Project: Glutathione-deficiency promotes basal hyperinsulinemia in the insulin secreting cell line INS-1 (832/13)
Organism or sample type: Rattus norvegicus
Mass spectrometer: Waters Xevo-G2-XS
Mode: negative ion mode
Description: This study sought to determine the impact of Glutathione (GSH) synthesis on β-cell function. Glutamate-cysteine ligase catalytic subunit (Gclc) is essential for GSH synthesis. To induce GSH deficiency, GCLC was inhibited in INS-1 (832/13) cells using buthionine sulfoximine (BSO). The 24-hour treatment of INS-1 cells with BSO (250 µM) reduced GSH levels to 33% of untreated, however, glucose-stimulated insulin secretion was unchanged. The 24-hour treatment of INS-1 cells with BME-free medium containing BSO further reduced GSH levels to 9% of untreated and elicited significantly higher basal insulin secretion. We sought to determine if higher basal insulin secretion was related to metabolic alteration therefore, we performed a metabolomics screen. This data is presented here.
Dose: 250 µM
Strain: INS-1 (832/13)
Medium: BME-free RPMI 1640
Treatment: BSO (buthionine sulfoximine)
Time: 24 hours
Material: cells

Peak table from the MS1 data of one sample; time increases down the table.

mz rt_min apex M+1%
747.516 1.60 3.7e4 -
333.208 1.60 3.7e4 21
552.321 1.60 8.1e3 40
398.095 1.60 1.9e4 -
187.132 1.60 1.2e4 11
183.101 1.60 9.2e3 -
378.084 1.60 8.8e3 26
435.027 1.60 6.7e3 -
356.049 1.61 6.1e4 16
342.087 1.61 5.6e4 15
332.058 1.61 2.5e4 15
343.087 1.61 8.5e3 -
593.169 1.61 7.0e3 31
237.090 1.61 6.5e3 -
298.082 1.61 5.2e3 -
341.269 1.61 3.9e4 20
264.157 1.61 1.5e4 -
363.250 1.61 9.6e3 22
107.035 1.61 8.7e3 -
719.483 1.61 5.5e3 -
434.026 1.62 2.9e4 -
282.251 1.62 5.4e3 -
236.120 1.63 5.4e3 -
269.249 1.63 5.1e3 -
335.165 1.63 7.2e3 -
292.891 1.64 9.8e3 -
217.109 1.64 5.4e3 -
256.962 1.65 3.4e4 -
292.060 1.65 2.8e4 -
314.872 1.65 9.2e3 18
257.960 1.65 5.4e3 -
211.097 1.66 7.4e3 -
214.913 1.66 1.8e4 16
254.905 1.66 1.6e4 -
190.086 1.67 5.2e3 -
265.146 1.69 9.4e3 -
247.119 1.73 1.3e4 -
235.121 1.73 5.1e4 12
122.071 1.73 1.0e4 -
721.482 1.73 7.1e3 -
207.124 1.75 1.1e4 -
902.593 1.75 6.9e3 -
121.029 1.75 7.3e4 -
236.120 1.75 6.2e3 -
159.101 1.77 6.3e3 -
838.559 1.77 6.1e3 51
212.223 1.78 2.9e4 -
265.146 1.78 8.1e3 -
780.552 1.78 5.8e3 -
156.102 1.78 5.6e3 -
301.106 1.79 9.8e3 -
254.908 1.79 7.3e3 -
203.031 1.80 1.2e4 -
772.582 1.82 5.4e3 -
726.515 1.83 5.1e3 -
254.908 1.85 7.4e3 -
814.560 1.85 7.1e3 -
800.547 1.86 5.9e3 -
212.339 1.87 8.1e3 -
832.601 1.87 6.1e3 -
213.077 1.90 6.4e4 -
232.925 1.91 4.2e4 -
555.272 1.93 4.2e4 25
531.272 1.93 1.9e4 -
233.923 1.93 6.3e3 -
498.288 1.95 5.4e4 23
214.071 1.95 2.3e4 -
533.287 1.95 1.1e4 -
254.905 1.95 8.9e3 -
532.275 1.95 5.3e3 -
232.922 1.96 4.1e4 -
260.073 1.98 1.0e4 -
256.962 1.98 1.8e4 -
511.300 1.98 1.6e4 -
131.070 2.00 6.1e3 -
165.066 2.01 1.2e4 -
228.159 2.01 9.9e3 -
391.285 2.03 3.4e4 -
510.291 2.03 3.3e4 -
507.273 2.03 3.8e4 -
773.535 2.05 1.2e4 -
236.993 2.05 8.5e3 -
824.561 2.05 7.3e3 68
823.563 2.05 7.1e3 -
799.557 2.05 6.5e3 -
392.288 2.06 8.5e3 -
508.275 2.08 8.9e3 -
262.084 2.08 6.5e3 -
202.023 2.08 5.4e3 -
483.271 2.09 4.4e4 20
235.077 2.09 1.1e4 13
137.985 2.09 8.2e3 -
505.256 2.09 6.9e3 33
173.117 2.10 8.2e3 -
870.605 2.10 9.8e3 -
333.206 2.11 5.8e3 29
723.507 2.11 1.0e4 -
276.065 2.12 2.9e4 13
481.256 2.12 3.9e4 20
232.922 2.12 3.6e4 -
256.958 2.12 1.6e4 -
266.107 2.12 9.9e3 -
227.090 2.12 7.0e3 -
254.905 2.12 6.8e3 -
256.962 2.13 1.6e4 -
266.104 2.14 8.3e3 -
227.093 2.15 7.4e3 -
242.174 2.15 6.2e4 12
204.049 2.15 6.5e3 -
158.060 2.16 1.1e4 -
256.237 2.18 1.0e4 -
848.590 2.18 6.4e3 -
203.029 2.19 1.1e4 -
815.558 2.19 5.2e3 -
906.623 2.19 1.1e4 53
904.600 2.19 1.1e4 50
902.591 2.19 9.5e3 57
918.616 2.19 8.8e3 53
920.632 2.19 8.6e3 -
890.592 2.20 3.5e4 51
904.607 2.20 1.0e4 55
810.569 2.20 5.9e3 43
231.979 2.20 5.9e3 -
834.595 2.20 5.6e3 -
954.621 2.20 5.3e3 54
772.530 2.20 6.4e4 59
876.576 2.20 2.5e4 52
874.563 2.20 6.1e3 61
878.593 2.21 4.3e4 46
880.605 2.21 3.2e4 43
928.608 2.21 1.4e4 52
930.620 2.21 1.1e4 50
200.128 2.21 1.1e4 -
888.573 2.21 5.3e3 62
892.605 2.21 5.1e4 47
820.583 2.21 4.3e4 -
260.069 2.21 1.2e4 -
253.032 2.21 1.0e4 -
313.238 2.21 8.1e3 25
552.271 2.21 7.4e3 39
926.599 2.21 6.6e3 -
774.535 2.22 6.9e4 40
806.575 2.22 2.8e4 40
896.622 2.22 1.7e4 46
849.566 2.22 7.5e3 -
926.588 2.22 7.0e3 -
948.599 2.22 5.6e3 -
750.533 2.22 7.2e4 34
850.562 2.22 6.8e4 44
822.592 2.22 1.0e4 -
862.556 2.22 7.0e3 67
719.463 2.23 1.1e4 -
848.562 2.23 7.7e3 -
862.566 2.23 7.2e3 65
170.081 2.23 6.4e3 -
147.065 2.23 1.7e4 -
779.549 2.23 8.5e3 -
922.584 2.23 6.6e3 70
721.483 2.24 5.1e4 -
780.555 2.24 4.3e4 38
838.559 2.24 3.5e4 48
824.549 2.24 2.7e4 46
695.464 2.24 2.6e4 42
823.561 2.24 1.0e4 -
307.110 2.24 8.0e3 27
798.599 2.24 5.9e3 -
737.512 2.24 5.8e3 -
303.231 2.24 5.3e3 -
766.818 2.24 1.2e4 -
797.583 2.24 7.9e3 -
528.272 2.25 1.8e4 -
720.490 2.25 1.7e4 -
782.571 2.25 1.4e4 40
836.546 2.25 6.2e3 47
926.608 2.25 5.2e3 -
872.609 2.25 1.2e4 51
858.612 2.25 6.7e3 45
725.511 2.26 3.1e4 -
784.583 2.26 1.9e4 42
693.449 2.26 6.3e3 61
812.543 2.26 1.8e4 51
752.534 2.26 1.7e4 42
847.594 2.26 1.4e4 -
798.531 2.26 1.1e4 -
814.558 2.27 3.5e4 40
726.513 2.27 2.8e4 41
800.546 2.27 2.4e4 -
786.511 2.27 2.0e4 45
756.554 2.27 3.8e4 39
697.479 2.27 3.3e4 72
799.553 2.27 7.5e3 -
834.525 2.27 5.3e3 -
740.519 2.28 4.4e4 35
801.562 2.28 1.3e4 -
760.494 2.29 3.1e4 44
758.570 2.29 3.1e4 -
775.532 2.29 1.9e4 -
821.581 2.29 1.8e4 -
669.448 2.29 9.2e3 62
753.471 2.29 8.1e3 -
480.306 2.29 7.5e3 -
900.590 2.29 6.3e3 58
699.495 2.29 5.3e4 -
728.524 2.29 3.2e4 38
755.482 2.29 1.0e4 -
744.831 2.29 6.7e3 -
714.507 2.30 6.7e4 39
700.498 2.30 4.5e4 32
673.477 2.30 3.0e4 33
671.465 2.30 6.5e4 47
730.540 2.30 6.4e4 39
736.491 2.30 4.3e4 42
716.794 2.30 1.1e4 -
713.434 2.30 7.8e3 -
419.255 2.30 6.8e3 26
659.466 2.30 6.0e3 -
645.449 2.31 2.7e4 35
265.049 2.31 1.6e4 -
790.843 2.31 1.2e4 -
773.545 2.31 1.1e4 -
727.452 2.31 1.1e4 -
872.569 2.31 8.7e3 58
704.466 2.31 7.5e3 47
667.431 2.31 6.7e3 46
713.441 2.31 8.5e3 -
704.460 2.31 8.3e3 42
345.086 2.31 5.2e3 -
702.507 2.32 2.2e4 39
643.432 2.32 9.1e3 52
688.493 2.32 5.0e4 34
235.074 2.33 2.4e4 11
281.247 2.33 1.0e4 -
262.084 2.34 2.5e4 -
704.520 2.34 7.3e3 35
690.504 2.34 3.4e4 36
712.492 2.34 9.3e3 -
341.269 2.35 1.9e4 19
187.009 2.35 1.1e4 -
736.505 2.36 1.3e4 49
662.475 2.36 9.7e3 36
686.476 2.37 8.0e3 -
155.945 2.37 5.9e3 -
305.081 2.37 5.2e3 -
126.001 2.38 2.6e4 -
169.991 2.38 8.4e3 -
233.923 2.38 6.5e3 -
154.946 2.39 7.1e4 -
172.957 2.39 6.6e4 -
232.925 2.39 4.7e4 -
256.958 2.39 2.2e4 -
217.001 2.39 7.6e3 -
173.957 2.39 6.0e3 -
196.993 2.40 3.5e4 13
94.980 2.40 7.6e4 -
119.015 2.40 2.0e4 -
141.016 2.40 1.2e4 -
178.982 2.40 9.9e3 -
234.923 2.40 5.7e3 -
221.028 2.40 5.2e3 -
201.025 2.41 5.0e4 -
235.074 2.41 1.1e4 -
231.976 2.41 6.4e3 -
76.969 2.41 2.6e4 -
237.990 2.41 5.6e3 -
174.954 2.41 5.4e3 -
254.905 2.42 1.0e4 -
314.926 2.42 7.4e3 -
773.580 2.43 5.4e3 -
222.977 2.43 5.9e3 -
236.989 2.44 2.3e4 -
713.560 2.44 8.9e3 -
228.159 2.44 6.7e3 -
176.973 2.46 8.7e3 -
222.977 2.47 6.3e3 -
264.090 2.48 7.3e3 -
254.950 2.48 8.7e3 -
760.569 2.49 7.6e3 -
834.600 2.49 5.2e3 -
202.026 2.49 8.9e3 -
934.584 2.49 6.1e3 -
159.101 2.49 5.2e3 -
209.045 2.50 1.8e4 -
156.028 2.51 8.5e3 -
134.314 2.51 2.9e4 -
936.595 2.51 5.2e3 -
107.035 2.52 2.8e4 7
92.024 2.52 5.4e3 -
252.091 2.53 2.8e4 -
759.567 2.53 1.8e4 -
910.580 2.53 1.5e4 -
251.088 2.53 1.3e4 -
761.579 2.53 1.3e4 40
276.062 2.53 8.1e3 20
912.592 2.53 5.2e3 45
236.993 2.54 2.4e4 -
614.454 2.54 1.4e4 39
243.061 2.54 1.3e4 -
747.564 2.54 1.1e4 -
616.470 2.54 9.5e3 34
642.486 2.54 7.8e3 39
640.471 2.54 5.4e3 51
288.101 2.55 1.4e4 -
248.973 2.56 1.6e4 -
256.958 2.56 1.4e4 17
908.564 2.56 1.0e4 54
492.345 2.56 3.0e4 24
950.577 2.56 1.3e4 53
478.328 2.56 6.3e3 29
538.349 2.56 6.1e3 27
953.596 2.57 5.9e3 -
139.062 2.57 1.2e4 -
279.040 2.58 7.8e3 -
287.066 2.58 7.7e3 -
952.591 2.58 1.2e4 -
290.064 2.58 5.6e3 -
673.528 2.59 5.1e3 49
685.530 2.60 5.9e4 33
687.543 2.60 3.8e4 34
735.522 2.60 3.0e4 40
737.531 2.60 2.9e4 37
268.799 2.60 9.0e3 -
490.327 2.60 8.4e3 30
509.287 2.60 8.9e3 31
542.334 2.60 6.7e3 31
266.802 2.60 5.4e3 -
659.512 2.61 1.5e4 38
792.539 2.61 9.6e3 47
820.561 2.61 8.3e3 50
522.272 2.61 6.2e3 28
818.543 2.61 5.4e3 -
157.906 2.61 5.3e3 -
794.549 2.61 1.7e4 -
709.505 2.61 9.8e3 40
92.926 2.61 9.4e3 -
796.546 2.61 5.8e3 -
464.314 2.62 7.5e4 23
398.103 2.62 1.9e4 -
766.528 2.62 1.7e4 40
927.580 2.62 9.4e3 -
155.910 2.62 6.6e3 -
816.534 2.62 5.9e3 48
514.305 2.62 1.8e4 -
924.562 2.62 1.7e4 51
928.592 2.62 1.7e4 51
140.047 2.62 1.4e4 -
192.065 2.62 1.2e4 17
119.043 2.62 9.3e3 -
844.558 2.62 5.3e3 -
178.841 2.63 7.6e3 -
953.595 2.63 5.3e3 84
926.577 2.63 2.0e4 -
288.101 2.63 8.1e3 -
795.550 2.63 7.6e3 -
516.302 2.63 7.2e3 -
515.306 2.64 5.2e3 -
166.017 2.64 2.5e4 -
497.165 2.65 2.1e4 27
134.892 2.65 6.5e3 -
313.094 2.66 5.0e4 -
310.091 2.66 3.7e4 -
137.986 2.66 2.1e4 -
302.064 2.66 1.9e4 -
900.561 2.66 1.0e4 -
304.062 2.66 6.3e3 -
314.095 2.66 8.2e4 -
450.297 2.66 1.0e4 -
309.089 2.66 9.1e3 -
266.996 2.66 7.9e3 -
409.306 2.67 7.2e3 -
555.273 2.68 3.2e4 -
416.071 2.68 1.0e4 -
415.070 2.68 7.6e3 -
276.978 2.68 7.5e3 -
252.940 2.68 7.4e3 22
377.258 2.68 5.7e3 -
313.238 2.69 1.0e4 24
206.083 2.69 8.9e3 -
227.093 2.69 6.9e3 -
509.342 2.69 2.5e4 -
276.930 2.69 7.7e3 -
181.011 2.69 6.5e3 -
498.288 2.70 5.7e4 26
227.090 2.70 7.0e3 -
608.334 2.72 5.2e3 -
511.299 2.72 1.3e4 30
260.069 2.72 6.6e3 -
584.346 2.73 1.4e4 34
602.301 2.73 3.6e4 29
604.311 2.73 2.6e4 31
276.065 2.73 1.5e4 15
606.326 2.73 1.4e4 33
534.354 2.73 1.3e4 31
383.289 2.73 7.6e3 -
462.297 2.74 4.5e4 -
552.308 2.74 3.8e4 29
346.068 2.74 2.1e4 -
348.066 2.74 8.2e3 -
580.306 2.76 7.8e4 23
469.140 2.76 1.2e4 29
508.570 2.76 1.0e4 -
